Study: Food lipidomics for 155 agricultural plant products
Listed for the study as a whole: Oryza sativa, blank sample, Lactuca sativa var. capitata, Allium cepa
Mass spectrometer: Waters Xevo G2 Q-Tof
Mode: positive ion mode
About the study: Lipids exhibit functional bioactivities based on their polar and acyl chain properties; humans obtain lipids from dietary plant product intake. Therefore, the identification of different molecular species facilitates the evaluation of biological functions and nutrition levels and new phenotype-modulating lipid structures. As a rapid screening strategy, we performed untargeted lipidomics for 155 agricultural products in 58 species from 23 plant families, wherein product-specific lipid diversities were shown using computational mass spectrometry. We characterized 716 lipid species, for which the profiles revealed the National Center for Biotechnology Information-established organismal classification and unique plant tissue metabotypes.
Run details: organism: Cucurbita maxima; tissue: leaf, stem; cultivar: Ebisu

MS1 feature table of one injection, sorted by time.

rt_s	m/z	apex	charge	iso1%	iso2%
96	478.297	6.1e2	-	-	-
97	301.211	8.4e2	-	-	-
97	285.331	4.5e2	-	-	-
97	532.339	4.2e2	-	-	-
97	283.207	3.1e2	-	-	-
97	149.932	8.0e2	-	-	-
97	599.409	3.7e2	-	-	-
97	343.303	3.5e2	-	-	-
97	601.412	9.5e2	-	-	-
97	188.959	7.4e2	-	-	-
97	403.233	3.4e2	-	-	-
97	284.331	1.5e3	1	24	-
99	346.271	9.1e2	-	-	-
99	328.285	3.8e2	-	-	-
99	197.004	4.3e2	-	-	-
99	170.131	5.4e2	-	-	-
100	342.300	1.6e3	-	-	-
100	601.429	1.4e3	-	-	-
100	674.442	3.2e2	-	-	-
101	583.412	1.3e3	-	-	-
101	521.344	7.9e2	-	-	-
101	190.961	7.8e2	-	-	-
101	303.303	7.7e2	-	-	-
101	347.273	3.0e2	-	-	-
101	347.277	3.7e2	-	-	-
102	199.172	5.9e2	-	-	-
102	521.338	5.7e2	-	-	-
102	478.291	5.4e2	1	45	-
102	584.409	4.9e2	-	-	-
102	506.317	4.5e2	-	-	-
102	144.981	6.6e2	-	-	-
103	228.232	1.5e3	-	-	-
103	615.398	3.4e2	-	-	-
103	391.279	3.2e2	-	-	-
103	615.410	5.1e2	-	-	-
104	272.253	9.6e2	-	-	-
104	226.159	5.8e2	-	-	-
104	538.352	5.5e2	1	24	-
104	584.398	4.2e2	-	-	-
104	149.026	4.0e2	-	-	-
104	478.292	3.8e2	-	-	-
104	146.983	5.2e2	-	-	-
104	326.377	1.1e3	-	-	-
104	221.155	4.7e2	-	-	-
105	147.932	8.4e2	-	-	-
105	584.418	4.8e2	-	-	-
105	619.445	4.2e2	-	-	-
105	523.314	3.2e2	-	-	-
105	144.986	5.5e2	-	-	-
105	273.151	8.8e2	-	-	-
105	619.428	4.7e2	-	-	-
105	350.316	1.1e3	-	-	-
105	312.257	5.4e2	-	-	-
105	238.157	3.5e2	-	-	-
106	174.129	1.1e3	-	-	-
106	349.272	3.6e2	-	-	-
106	182.985	3.6e2	-	-	-
107	402.357	9.5e2	-	-	-
107	518.338	9.0e2	-	-	-
107	509.272	8.2e2	-	-	-
107	355.285	4.1e2	-	-	-
107	974.594	3.5e2	-	-	-
107	688.485	3.4e2	-	-	-
107	585.421	3.4e2	-	-	-
108	603.403	1.3e3	-	-	-
108	548.359	1.2e3	-	-	-
108	197.001	6.6e2	-	-	-
108	856.538	3.8e2	-	-	-
108	1088.546	9.1e2	-	-	-
108	603.417	8.3e2	-	-	-
108	1089.225	4.8e2	-	-	-
108	688.500	4.2e2	-	-	-
108	583.402	4.0e2	-	-	-
108	753.417	3.4e2	-	-	-
110	1088.880	8.6e2	-	-	-
110	597.392	6.8e2	-	-	-
110	520.348	3.9e2	-	-	-
110	534.362	3.4e2	-	-	-
110	620.417	4.3e2	-	-	-
110	616.409	3.7e2	-	-	-
110	285.228	3.4e2	-	-	-
111	190.957	9.7e2	-	-	-
111	585.431	4.2e2	-	-	-
111	616.418	4.6e2	-	-	-
112	330.303	5.3e2	-	-	-
112	171.147	4.5e2	-	-	-
112	602.432	1.1e3	-	-	-
112	349.281	5.2e2	-	-	-
112	963.022	3.8e2	-	-	-
112	285.244	3.0e2	-	-	-
112	740.452	1.7e3	1	33	-
112	602.437	7.9e2	-	-	-
112	958.801	4.5e2	-	-	-
112	633.422	4.9e2	-	-	-
113	618.427	1.4e3	-	-	-
113	349.272	5.1e2	1	33	-
113	745.420	3.5e2	-	-	-
113	344.317	1.6e3	-	-	-
113	633.414	5.6e2	-	-	-
113	300.291	3.2e2	-	-	-
113	181.121	3.2e2	-	-	-
113	365.291	1.0e3	-	-	-
113	583.421	5.3e2	-	-	-
113	600.408	4.4e2	-	-	-
113	169.136	3.4e2	-	-	-
114	740.462	1.1e3	-	-	-
115	149.932	6.4e2	-	-	-
115	436.283	4.6e2	-	-	-
115	522.351	1.7e3	1	40	-
115	454.280	1.2e3	-	-	-
115	414.300	1.0e3	-	-	-
115	391.281	4.4e2	-	-	-
115	177.161	3.8e2	-	-	-
116	455.296	6.3e2	-	-	-
116	372.290	4.8e2	-	-	-
116	289.275	3.3e2	-	-	-
116	196.999	3.0e2	-	-	-
117	303.253	1.4e3	-	-	-
117	384.314	1.2e3	-	-	-
117	149.028	4.6e2	-	-	-
117	118.090	4.5e2	-	-	-
117	394.278	4.2e2	-	-	-
118	461.170	8.3e2	1	22	-
118	275.262	5.2e2	-	-	-
118	149.133	3.2e2	-	-	-
119	147.935	7.9e2	-	-	-
119	1084.193	7.4e2	-	-	-
119	163.153	7.1e2	-	-	-
119	173.134	5.4e2	-	-	-
119	181.126	3.1e2	-	-	-
122	188.963	8.4e2	-	-	-
123	510.362	4.4e2	-	-	-
123	617.409	3.6e2	-	-	-
123	603.425	3.4e2	-	-	-
124	691.398	3.5e2	-	-	-
124	603.441	3.5e2	-	-	-
125	718.462	7.6e2	-	-	-
125	259.206	7.9e2	-	-	-
125	336.323	4.5e2	-	-	-
125	585.432	3.2e2	-	-	-
126	600.415	1.0e3	-	-	-
126	147.938	6.9e2	-	-	-
126	813.491	5.9e2	-	-	-
126	798.485	1.2e3	-	-	-
126	329.272	7.0e2	-	-	-
126	190.960	6.6e2	-	-	-
126	718.448	5.9e2	-	-	-
126	770.439	1.6e3	-	-	-
126	311.259	5.7e2	-	-	-
126	188.959	5.7e2	-	-	-
126	331.287	4.9e2	-	-	-
126	144.985	4.7e2	-	-	-
126	840.520	4.7e2	-	-	-
126	304.271	4.2e2	-	-	-
126	255.236	3.9e2	-	-	-
126	149.021	3.3e2	-	-	-
126	700.452	1.7e3	-	-	-
126	242.249	1.2e3	-	-	-
126	770.455	1.2e3	-	-	-
126	329.268	9.3e2	-	-	-
126	399.317	6.3e2	-	-	-
126	179.073	6.1e2	-	-	-
126	676.414	4.2e2	-	-	-
127	358.373	6.5e2	-	-	-
127	179.065	4.5e2	-	-	-
128	602.416	1.1e3	-	-	-
128	840.549	1.0e3	-	-	-
128	829.505	1.0e3	-	-	-
128	609.445	1.4e3	1	48	-
128	312.361	8.0e2	-	-	-
128	701.450	5.1e2	1	50	-
128	856.537	4.9e2	1	81	-
128	375.264	4.3e2	-	-	-
128	830.495	3.6e2	1	31	-
129	840.539	1.1e3	-	-	-
129	771.505	9.4e2	-	-	-
129	824.537	9.2e2	-	-	-
129	658.402	8.0e2	-	-	-
129	841.530	6.8e2	1	20	-
129	384.324	6.6e2	-	-	-
129	788.499	3.6e2	-	-	-
129	184.076	9.7e2	-	-	-
129	300.289	8.3e2	-	-	-
129	856.551	8.1e2	1	45	-
129	845.486	5.9e2	-	-	-
129	512.330	5.7e2	-	-	-
129	629.253	4.6e2	-	-	-
129	584.402	4.0e2	-	-	-
130	588.359	1.1e3	-	-	-
130	1077.879	9.7e2	3	115	-
130	352.325	8.3e2	-	-	-
130	625.435	4.7e2	-	-	-
130	787.495	4.2e2	-	-	-
130	838.535	4.0e2	1	54	-
130	633.405	9.4e2	1	38	-
130	149.026	3.0e2	-	-	-
131	188.968	4.4e2	-	-	-
131	496.333	4.0e2	-	-	-
131	660.487	3.3e2	-	-	-
131	843.494	3.1e2	-	-	-
132	417.329	3.7e2	-	-	-
132	179.068	1.2e3	-	-	-
132	107.074	5.2e2	-	-	-
132	700.476	3.4e2	-	-	-
134	171.142	3.0e2	-	-	-
134	599.400	1.7e3	-	-	-
134	617.417	1.3e3	-	-	-
134	170.131	6.9e2	-	-	-
136	281.246	5.2e2	-	-	-
136	430.389	1.4e3	-	-	-
136	185.117	1.1e3	-	-	-
136	300.291	8.9e2	-	-	-
136	337.235	5.3e2	-	-	-
136	603.432	4.2e2	-	-	-
136	323.239	3.1e2	-	-	-
137	185.121	5.8e2	-	-	-
137	373.306	5.8e2	-	-	-
137	203.128	4.2e2	-	-	-
137	393.246	4.1e2	-	-	-
138	646.455	1.2e3	1	55	-
138	812.491	6.1e2	-	-	-
139	593.270	1.0e3	-	-	-
139	633.401	6.1e2	-	-	-
139	458.377	7.0e2	-	-	-
139	616.408	6.1e2	-	-	-
139	872.990	5.3e2	-	-	-
139	660.476	4.6e2	1	43	-
140	616.403	9.3e2	-	-	-
140	629.447	7.2e2	-	-	-
141	197.004	3.4e2	-	-	-
142	1082.868	8.7e2	3	154	-
142	317.178	7.5e2	-	-	-
142	581.393	6.1e2	-	-	-
142	738.474	5.7e2	-	-	-
142	702.470	4.5e2	-	-	-
142	688.480	3.8e2	-	-	-
142	496.350	3.1e2	-	-	-
143	147.933	1.4e3	-	-	-
143	296.256	8.0e2	-	-	-
143	568.392	7.4e2	-	-	-
143	721.443	5.8e2	-	-	-
143	660.427	4.1e2	-	-	-
143	149.934	1.0e3	-	-	-
143	623.402	9.6e2	-	-	-
143	810.529	3.4e2	-	-	-
143	690.503	3.2e2	-	-	-
145	190.959	9.9e2	-	-	-
145	659.480	9.7e2	-	-	-
145	326.299	5.6e2	-	-	-
145	285.224	4.7e2	-	-	-
145	207.161	3.2e2	-	-	-
145	354.339	3.0e2	-	-	-
147	681.495	5.9e2	-	-	-
148	639.409	3.5e2	-	-	-
148	790.518	1.7e3	1	29	-
148	696.478	1.3e3	-	-	-
148	299.193	5.3e2	-	-	-
148	547.385	4.9e2	-	-	-
150	749.484	1.2e3	-	-	-
150	270.281	8.0e2	-	-	-
150	790.536	6.2e2	-	-	-
152	617.416	1.7e3	-	-	-
152	601.292	5.3e2	-	-	-
153	824.550	1.7e3	1	58	-
153	678.463	1.4e3	1	43	-
153	581.405	6.1e2	-	-	-
153	271.280	4.9e2	-	-	-
153	235.168	4.3e2	-	-	-
154	265.253	1.2e3	-	-	-
154	799.497	7.5e2	-	-	-
154	328.321	6.0e2	-	-	-
154	1079.201	5.6e2	-	-	-
154	645.410	4.0e2	-	-	-
155	1077.535	1.4e3	1	89	-
155	568.420	6.6e2	-	-	-
155	643.461	3.8e2	-	-	-
156	829.524	9.0e2	-	-	-
156	822.541	5.7e2	-	-	-
156	427.778	4.3e2	-	-	-
156	644.464	4.0e2	-	-	-
156	391.284	3.8e2	-	-	-
157	460.391	1.7e3	-	-	-
157	840.508	7.4e2	-	-	-
157	821.520	3.8e2	1	73	-
157	846.556	3.7e2	-	-	-
160	209.154	4.5e2	-	-	-
161	509.359	1.6e3	-	-	-
161	193.160	7.2e2	-	-	-
161	600.326	6.6e2	-	-	-
161	586.412	5.5e2	-	-	-
161	211.168	4.9e2	-	-	-
161	375.263	4.6e2	-	-	-
162	170.130	7.6e2	-	-	-
162	301.219	7.0e2	-	-	-
162	338.336	3.5e2	-	-	-
163	733.460	7.3e2	-	-	-
163	601.267	6.0e2	-	-	-
163	329.322	4.7e2	-	-	-
163	773.497	4.6e2	-	-	-
163	970.642	3.7e2	-	-	-
163	796.525	3.3e2	-	-	-
164	349.255	6.0e2	-	-	-
166	794.522	1.7e3	-	-	-
166	567.379	4.1e2	-	-	-
166	328.321	7.3e2	-	-	-
168	520.344	7.0e2	-	-	-
168	492.360	6.3e2	-	-	-
170	441.291	7.8e2	-	-	-
171	416.356	4.8e2	-	-	-
171	838.544	4.8e2	-	-	-
171	600.329	3.4e2	-	-	-
172	147.933	8.4e2	-	-	-
172	688.494	7.0e2	-	-	-
172	349.260	5.9e2	-	-	-
172	847.549	3.8e2	-	-	-
172	699.514	3.4e2	-	-	-
174	420.767	1.6e3	-	-	-
174	421.277	1.1e3	-	-	-
174	350.266	1.0e3	-	-	-
174	188.959	8.8e2	-	-	-
174	846.565	5.2e2	-	-	-
174	681.503	3.4e2	-	-	-
175	812.545	1.2e3	-	-	-
175	970.608	9.0e2	-	-	-
175	410.779	8.9e2	-	-	-
175	342.270	4.2e2	-	-	-
177	627.461	1.2e3	1	61	-
177	795.551	8.0e2	-	-	-
177	866.583	7.2e2	-	-	-
177	609.454	7.1e2	-	-	-
177	361.252	5.7e2	-	-	-
177	410.773	5.6e2	-	-	-
177	363.269	4.6e2	-	-	-
177	207.160	3.3e2	-	-	-
177	566.419	3.3e2	-	-	-
178	811.501	1.2e3	-	-	-
178	381.301	1.1e3	-	-	-
178	796.543	1.0e3	1	53	-
178	755.507	9.9e2	-	-	-
178	623.438	9.8e2	1	22	-
178	190.959	9.2e2	-	-	-
178	672.465	6.7e2	-	-	-
178	659.457	3.8e2	-	-	-
179	790.531	1.4e3	-	-	-
179	425.278	1.0e3	-	-	-
179	580.398	5.2e2	-	-	-
179	798.565	5.1e2	-	-	-
179	412.779	4.4e2	-	-	-
179	566.367	4.2e2	-	-	-
180	429.373	7.8e2	-	-	-
180	573.416	4.2e2	-	-	-
180	819.534	3.3e2	-	-	-
180	332.296	1.4e3	-	-	-
180	411.362	3.6e2	-	-	-
180	882.576	3.5e2	-	-	-
181	883.598	5.2e2	-	-	-
181	617.431	3.5e2	-	-	-
181	509.367	3.1e2	-	-	-
181	777.530	3.5e2	-	-	-
181	401.286	3.0e2	-	-	-
182	441.797	1.6e3	2	46	-
182	149.931	8.3e2	-	-	-
182	565.409	5.3e2	-	-	-
182	602.349	4.5e2	-	-	-
183	434.796	1.5e3	-	-	-
183	847.561	4.5e2	-	-	-
185	434.803	1.7e3	2	57	-
185	421.780	9.9e2	-	-	-
185	413.778	8.8e2	-	-	-
185	851.555	6.2e2	-	-	-
185	443.304	6.1e2	-	-	-
186	261.149	1.1e3	-	-	-
186	449.336	7.8e2	-	-	-
186	170.127	7.5e2	-	-	-
186	777.501	6.6e2	1	53	-
186	770.540	5.8e2	-	-	-
186	820.514	3.5e2	-	-	-
187	335.258	1.3e3	-	-	-
187	191.071	1.0e3	-	-	-
187	791.529	1.0e3	-	-	-
187	770.525	8.9e2	-	-	-
187	688.491	8.9e2	-	-	-
187	304.263	7.1e2	-	-	-
190	755.529	7.7e2	-	-	-
190	758.502	4.0e2	-	-	-
191	338.260	1.7e3	-	-	-
191	408.769	1.4e3	-	-	-
191	188.959	8.5e2	-	-	-
191	842.578	5.5e2	-	-	-
191	836.553	4.6e2	-	-	-
192	800.542	9.6e2	-	-	-
192	812.521	8.6e2	-	-	-
192	801.543	8.2e2	-	-	-
192	149.934	6.8e2	-	-	-
192	613.470	6.3e2	-	-	-
192	409.276	4.8e2	-	-	-
192	338.766	4.8e2	-	-	-
192	842.591	4.5e2	-	-	-
192	335.253	4.3e2	-	-	-
192	710.486	4.2e2	-	-	-
